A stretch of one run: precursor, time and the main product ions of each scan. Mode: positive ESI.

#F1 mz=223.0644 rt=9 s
tall (> 33 %): 223.0613
medium (8–33 %): 107.0853; 147.0729; 149.0590; 163.0741; 174.8356; 177.0527; 177.0891; 191.0324; 195.1001; 195.1152; 205.0843; 205.1182
short (≤ 8 %): 134.0863

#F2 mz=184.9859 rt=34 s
tall (> 33 %): 136.9957; 155.0063; 164.9906
medium (8–33 %): 174.9743
short (≤ 8 %): 162.9931; 183.0009

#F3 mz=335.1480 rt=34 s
tall (> 33 %): 90.9761
medium (8–33 %): 220.9337; 284.9400; 335.1461
short (≤ 8 %): 204.9562

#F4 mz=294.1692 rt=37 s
tall (> 33 %): 294.1707
short (≤ 8 %): 244.1168; 262.1273; 276.1175; 276.1415; 277.1172

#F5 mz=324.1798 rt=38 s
tall (> 33 %): 324.1814
short (≤ 8 %): 130.0858; 292.1385; 306.1684; 307.1303

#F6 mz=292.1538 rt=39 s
tall (> 33 %): 292.1533; 292.1872
medium (8–33 %): 292.1171
short (≤ 8 %): 291.1350; 291.1716; 292.2232

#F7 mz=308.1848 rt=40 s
tall (> 33 %): 308.1868
short (≤ 8 %): 276.1438; 290.0988; 290.1373; 290.1757

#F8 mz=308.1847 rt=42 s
tall (> 33 %): 308.1867
short (≤ 8 %): 262.1084; 276.0867; 290.1038; 290.1420

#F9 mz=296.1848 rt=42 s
tall (> 33 %): 296.1864
short (≤ 8 %): 232.0967; 250.1078; 250.1460; 264.0851; 264.1076; 278.0985; 278.1236; 278.1758

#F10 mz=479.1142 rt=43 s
tall (> 33 %): 479.1128
medium (8–33 %): 359.1233; 435.1315; 461.1132; 461.1540
short (≤ 8 %): 82.1158; 142.9384; 207.0675; 232.0602; 253.9211; 355.1217; 415.1099; 417.1184; 433.1208

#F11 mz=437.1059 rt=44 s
tall (> 33 %): 437.1039
medium (8–33 %): 373.0978; 377.1377; 405.1309; 409.1196; 419.1043; 419.1441
short (≤ 8 %): 61.0935; 95.0590; 267.1902; 306.7291; 317.1111; 377.0943; 401.1351

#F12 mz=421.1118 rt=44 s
tall (> 33 %): 421.1131
medium (8–33 %): 361.1037; 375.1165; 403.1052
short (≤ 8 %): 81.0126; 159.0154; 164.9191; 217.0858; 357.1020; 371.7568; 376.1057; 377.0866; 377.1334; 389.0925

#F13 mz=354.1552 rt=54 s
tall (> 33 %): 309.1087; 337.1040; 337.1406
medium (8–33 %): 281.1129; 291.0973; 292.0824; 293.1143; 295.0925; 295.1281; 309.1440; 319.0900; 320.1147; 323.1233; 338.0899

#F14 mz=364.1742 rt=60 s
tall (> 33 %): 319.1267; 347.0860; 347.1232
medium (8–33 %): 275.1004; 301.1146; 305.1122; 316.1382; 319.0894; 321.1428; 333.1074; 333.1645; 337.1039; 347.1609; 348.1101

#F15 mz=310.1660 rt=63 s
tall (> 33 %): 265.1173; 293.1141
medium (8–33 %): 247.1093; 251.1035; 265.0825; 266.1010; 267.1345; 269.1135; 275.1044; 279.0983; 283.0986; 293.0797; 293.1494; 294.0962

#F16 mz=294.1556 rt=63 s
tall (> 33 %): 249.0888; 249.1236; 277.0810; 277.1175
medium (8–33 %): 206.0818; 223.1094; 233.0939; 235.1079; 250.1076; 251.1402; 263.1035; 263.1331; 267.1001; 278.1043

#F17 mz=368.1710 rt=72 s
tall (> 33 %): 323.1237; 333.1071; 351.1181
medium (8–33 %): 291.0948; 295.1292; 305.1146; 306.0968; 309.1077; 323.0876; 324.1077; 334.0934; 351.0796; 351.1560; 352.1021

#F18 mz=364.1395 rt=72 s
tall (> 33 %): 319.0944; 319.1275; 347.0856; 347.1236
medium (8–33 %): 291.0926; 301.1147; 303.1327; 305.1120; 320.1153; 321.1459; 329.1093; 333.1087; 347.1618; 348.1039

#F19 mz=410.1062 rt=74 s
tall (> 33 %): 347.1238; 365.0979; 365.1364; 375.1185; 393.1317
medium (8–33 %): 323.1219; 329.1059; 333.1067; 347.0820; 351.1179; 375.0802; 379.1158; 393.0914; 394.1159

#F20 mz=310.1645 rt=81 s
tall (> 33 %): 265.1185; 293.1143
medium (8–33 %): 248.0922; 249.1238; 250.1087; 251.1038; 266.1010; 267.1311; 275.1027; 279.0974; 283.1316; 293.0806; 293.1511; 294.0959

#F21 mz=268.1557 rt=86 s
tall (> 33 %): 268.1550
short (≤ 8 %): 125.8762; 194.1173; 208.1323; 222.0772; 222.1126; 223.1077; 250.0719; 250.1084; 250.1450; 251.1048; 254.8451

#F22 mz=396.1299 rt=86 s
tall (> 33 %): 333.1064; 351.1214; 379.1143; 379.1519
medium (8–33 %): 245.0818; 334.0919; 335.1249; 337.1049; 337.1444; 352.1042; 361.1036; 361.1425; 365.0998; 365.1389

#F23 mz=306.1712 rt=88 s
tall (> 33 %): 261.1246; 289.0827; 289.1185; 290.0980
medium (8–33 %): 245.1286; 247.1077; 261.0870; 262.1078; 263.1033; 263.1400; 275.1038; 279.1005; 279.1333; 289.1544

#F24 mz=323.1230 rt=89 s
tall (> 33 %): 323.1244
medium (8–33 %): 277.1178; 305.1129
short (≤ 8 %): 234.1109; 259.1069; 262.1066; 263.1046; 277.0815; 278.0994; 279.1332; 291.0972; 305.0770; 305.1489; 306.0951

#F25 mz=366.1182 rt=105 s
tall (> 33 %): 321.1081; 349.1030; 349.1406
medium (8–33 %): 277.1200; 293.1138; 303.0968; 305.1133; 307.0931; 307.1268; 321.1452; 331.0922; 331.1291; 335.1221; 350.1250

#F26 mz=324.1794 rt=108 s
tall (> 33 %): 279.1334; 307.0928; 307.1287
medium (8–33 %): 220.0954; 261.1221; 262.1066; 263.1387; 265.1176; 279.0977; 280.1158; 289.1178; 290.1017; 293.1131; 308.1098

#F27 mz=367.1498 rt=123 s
tall (> 33 %): 367.1523
medium (8–33 %): 321.1084; 349.1092; 349.1409
short (≤ 8 %): 303.0956; 303.1290; 305.1136; 307.0930; 307.1226; 321.1456; 331.0915; 331.1298; 335.1253; 350.1263

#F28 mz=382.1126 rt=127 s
tall (> 33 %): 337.1391; 365.0956; 365.1345
medium (8–33 %): 305.1140; 319.1258; 320.1115; 323.1228; 333.1063; 337.1016; 338.1194; 347.1226; 351.1176; 365.1715; 366.1176

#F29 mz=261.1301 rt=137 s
tall (> 33 %): 261.1276
short (≤ 8 %): 187.0751; 190.1226; 201.0536; 201.0907; 215.0701; 215.1035; 216.1014; 219.0646; 233.0942; 233.1281; 243.0761; 243.1121; 244.0969

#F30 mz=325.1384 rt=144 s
tall (> 33 %): 325.1400
medium (8–33 %): 279.1332; 307.1284
short (≤ 8 %): 224.0914; 262.1067; 265.1186; 279.0989; 280.1167; 289.1173; 290.1011; 293.1119; 307.0924; 307.1651; 308.1106

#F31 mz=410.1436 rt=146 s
tall (> 33 %): 333.1058; 347.1238; 351.1193; 365.1341; 375.1151; 379.1097; 393.1279; 393.1740
medium (8–33 %): 337.1389; 348.1088; 361.1040; 365.0973; 379.1492; 394.1120

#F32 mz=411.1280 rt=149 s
tall (> 33 %): 365.1356; 393.1270; 393.1691; 411.1298
medium (8–33 %): 333.1072; 347.1220; 349.1416; 351.1187; 361.1021; 361.1418; 375.1168; 375.1553; 379.1138; 379.1523

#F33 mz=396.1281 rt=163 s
tall (> 33 %): 337.1090; 351.1192; 351.1559; 365.1339; 379.1107; 379.1493
medium (8–33 %): 319.1273; 323.1233; 333.1443; 337.1325; 347.1227; 361.1008; 361.1400; 365.0953

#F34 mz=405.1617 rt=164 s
tall (> 33 %): 286.1028; 405.1596
medium (8–33 %): 359.1182; 387.1125; 387.1574
short (≤ 8 %): 154.0633; 256.0924; 331.1249; 341.1064; 345.1067; 359.1566; 373.1031; 373.1328; 377.1357

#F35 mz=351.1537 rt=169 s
tall (> 33 %): 351.1567
medium (8–33 %): 319.1293; 333.1077; 333.1452
short (≤ 8 %): 277.1180; 291.1033; 291.1306; 305.1133; 305.1451; 306.1339; 307.1664; 315.1320; 319.0935; 334.1295

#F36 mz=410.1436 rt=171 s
tall (> 33 %): 333.1084; 347.1235; 351.1190; 361.1013; 365.1340; 375.1151; 379.1154; 379.1537; 393.1246; 393.1714
medium (8–33 %): 319.1260; 351.1549; 361.1338; 375.1618

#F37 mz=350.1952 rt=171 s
tall (> 33 %): 333.1440; 350.1960
medium (8–33 %): 291.1006; 291.1336; 305.1167; 305.1431; 306.1331; 319.0928; 319.1287; 333.1068; 334.1288
short (≤ 8 %): 277.1163; 301.1182; 315.1307

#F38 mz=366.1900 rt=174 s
tall (> 33 %): 349.1385; 366.1901
medium (8–33 %): 307.1280; 321.1426; 335.1226; 349.1015
short (≤ 8 %): 289.1170; 293.1133; 317.1114; 321.1061; 322.1277; 331.1270; 349.1768; 350.1195

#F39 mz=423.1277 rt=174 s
tall (> 33 %): 405.1263; 423.1271
medium (8–33 %): 331.1250; 345.1051; 359.1181; 363.1167; 363.1551; 373.1025; 377.1312; 377.1740; 387.1096; 391.1092; 391.1514; 405.1700

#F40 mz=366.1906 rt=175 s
tall (> 33 %): 349.1400; 366.1919
medium (8–33 %): 307.1283; 321.1435; 331.1271; 335.1232; 349.1779
short (≤ 8 %): 289.1176; 293.1124; 303.1317; 317.1122; 321.1060; 349.1020; 350.1196

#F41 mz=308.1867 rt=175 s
tall (> 33 %): 308.1849
short (≤ 8 %): 220.0950; 230.0797; 234.1102; 248.0908; 262.1061; 263.1378; 264.1952; 276.0832; 276.1225; 280.1165; 290.0998; 290.1391; 291.1330

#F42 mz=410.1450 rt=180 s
tall (> 33 %): 337.1404; 347.1202; 351.1194; 361.1371; 365.1345; 375.1118; 379.1122; 379.1519; 393.1242; 393.1706
medium (8–33 %): 333.1089; 333.1454; 351.1565; 375.1602

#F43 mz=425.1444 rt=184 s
tall (> 33 %): 393.1299; 407.1423; 425.1437
medium (8–33 %): 333.1064; 347.1236; 351.1188; 351.1559; 361.1384; 365.1355; 375.1160; 379.1513; 389.1335; 393.1683; 407.1923

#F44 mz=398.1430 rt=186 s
tall (> 33 %): 320.1140; 334.1297; 338.1254; 348.1099; 352.1399; 362.1242; 366.1208; 380.1310; 380.1781; 398.1449
medium (8–33 %): 292.1199; 306.0985; 324.1081; 362.1612

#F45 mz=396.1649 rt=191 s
tall (> 33 %): 319.1270; 323.1222; 337.1391; 347.1226; 351.1557; 365.1339; 379.1493
medium (8–33 %): 333.1443; 334.1277; 351.1204; 352.1370; 361.1397; 379.1111; 380.1334

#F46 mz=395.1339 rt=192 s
tall (> 33 %): 335.1238; 349.1387; 363.1187; 363.1555; 377.1319; 377.1732
medium (8–33 %): 317.1118; 321.1110; 321.1408; 331.1246; 345.1068; 345.1439; 359.1205; 359.1617

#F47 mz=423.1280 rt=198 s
tall (> 33 %): 423.1252
medium (8–33 %): 349.1367; 359.1153; 363.1211; 363.1562; 373.1381; 377.1321; 377.1768; 391.1099; 391.1504; 405.1189; 405.1682
short (≤ 8 %): 345.1431; 378.1571

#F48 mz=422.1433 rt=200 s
tall (> 33 %): 192.1009; 368.1851; 376.2102; 386.1959; 391.1517; 404.2080; 405.1655; 405.2101; 422.1429
medium (8–33 %): 340.1896; 363.1209; 363.1557; 387.2001; 405.1292

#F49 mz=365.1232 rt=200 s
tall (> 33 %): 305.1131; 319.1281; 333.1084; 333.1458; 347.1230; 347.1612
medium (8–33 %): 259.0937; 291.1327; 301.1122; 305.1494; 319.1656; 320.1505; 337.1431; 348.1454

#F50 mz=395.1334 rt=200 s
tall (> 33 %): 335.1224; 349.1386; 363.1187; 363.1557; 377.1328; 377.1732
medium (8–33 %): 317.1094; 321.1075; 321.1447; 331.1244; 345.1072; 345.1449; 359.1203; 378.1192

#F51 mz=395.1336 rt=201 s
tall (> 33 %): 317.1104; 335.1235; 349.1389; 363.1199; 363.1562; 377.1335; 377.1710
medium (8–33 %): 321.1073; 321.1445; 331.1250; 335.1605; 345.1076; 345.1458; 359.1164

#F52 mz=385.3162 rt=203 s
tall (> 33 %): 322.2473; 340.2580
medium (8–33 %): 307.1295; 311.1256; 325.1433; 335.1272; 339.1230; 339.1606; 340.1376; 349.1411; 353.1373; 367.1148; 367.1579
short (≤ 8 %): 321.1479

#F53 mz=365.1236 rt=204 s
tall (> 33 %): 305.1126; 319.1281; 333.1079; 333.1457; 347.1227; 347.1608
medium (8–33 %): 287.0980; 291.1330; 301.1112; 305.1489; 315.0957; 319.1649; 337.1431; 348.1451

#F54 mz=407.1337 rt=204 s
tall (> 33 %): 407.1360
medium (8–33 %): 347.1215; 361.1359; 375.1154; 375.1542; 389.1288; 389.1737
short (≤ 8 %): 329.1082; 333.1418; 343.1211; 357.1064; 361.1753; 371.1189; 390.1586

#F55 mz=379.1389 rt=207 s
tall (> 33 %): 319.1293; 333.1440; 347.1234; 361.1394; 361.1776
medium (8–33 %): 301.1148; 305.1131; 329.1123; 334.1261; 335.1589; 347.1607; 351.1577; 360.1425; 362.1245

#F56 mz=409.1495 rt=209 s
tall (> 33 %): 391.1498; 409.1537
medium (8–33 %): 331.1266; 335.1238; 349.1391; 359.1236; 363.1554; 373.1352; 377.1349; 377.1718; 391.1894
short (≤ 8 %): 317.1094; 363.1161; 391.1054

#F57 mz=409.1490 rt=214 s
tall (> 33 %): 409.1542
medium (8–33 %): 331.1275; 335.1221; 349.1382; 359.1220; 363.1534; 377.1344; 391.1490; 391.1946
short (≤ 8 %): 303.1234; 317.1098; 345.1424; 373.1349; 391.1050

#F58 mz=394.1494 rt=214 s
tall (> 33 %): 317.1098; 335.1228; 345.1110; 345.1392; 349.1371; 363.1196; 363.1516; 377.1320; 377.1750; 394.1483
medium (8–33 %): 321.1126; 331.1250; 335.1591; 359.1160

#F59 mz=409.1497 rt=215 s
tall (> 33 %): 409.1531
medium (8–33 %): 331.1287; 335.1242; 349.1402; 359.1239; 363.1566; 373.1371; 377.1331; 391.1501; 391.1897
short (≤ 8 %): 317.1115; 345.1420; 364.1390; 365.1216

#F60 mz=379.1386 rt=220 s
tall (> 33 %): 319.1281; 333.1441; 347.1243; 347.1617; 361.1389; 361.1775
medium (8–33 %): 305.1138

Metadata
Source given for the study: environmental samples
MS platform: Q Exactive
Study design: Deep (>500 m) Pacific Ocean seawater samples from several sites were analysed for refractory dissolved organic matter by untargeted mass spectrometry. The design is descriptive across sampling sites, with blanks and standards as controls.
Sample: material: deep seawater dissolved organic matter; setting: Eastern Tropical North Pacific, deep water (>500 m)
Data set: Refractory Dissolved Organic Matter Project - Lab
